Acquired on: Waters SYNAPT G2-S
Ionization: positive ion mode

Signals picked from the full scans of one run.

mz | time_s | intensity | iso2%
356.885 | 306 | 3.0e2 | -
339.933 | 306 | 2.8e2 | -
200.974 | 306 | 2.7e2 | -
310.900 | 306 | 2.2e2 | -
514.820 | 306 | 2.2e2 | -
431.826 | 306 | 2.0e2 | -
230.890 | 306 | 1.8e2 | -
366.879 | 307 | 4.6e2 | -
240.927 | 307 | 4.0e2 | -
379.899 | 307 | 4.0e2 | -
416.863 | 307 | 3.7e2 | -
319.930 | 307 | 2.8e2 | -
572.789 | 307 | 2.6e2 | -
138.977 | 307 | 2.3e2 | -
540.819 | 307 | 2.3e2 | -
378.868 | 307 | 2.2e2 | -
438.879 | 307 | 2.1e2 | -
672.731 | 307 | 2.0e2 | -
234.953 | 308 | 4.5e2 | -
274.935 | 308 | 3.7e2 | -
266.917 | 308 | 3.5e2 | -
223.929 | 308 | 2.5e2 | -
131.930 | 308 | 2.4e2 | -
376.876 | 308 | 2.0e2 | -
542.835 | 308 | 1.6e2 | -
284.925 | 309 | 5.8e2 | -
512.824 | 309 | 4.3e2 | -
242.948 | 309 | 3.1e2 | -
416.852 | 309 | 3.0e2 | -
117.935 | 309 | 2.9e2 | -
264.930 | 309 | 2.9e2 | -
104.018 | 309 | 2.8e2 | -
353.853 | 309 | 2.4e2 | -
114.968 | 309 | 2.2e2 | -
327.931 | 310 | 5.5e2 | -
301.924 | 310 | 5.3e2 | -
195.912 | 310 | 4.1e2 | -
329.883 | 310 | 3.7e2 | -
328.941 | 310 | 3.0e2 | -
340.881 | 310 | 2.5e2 | -
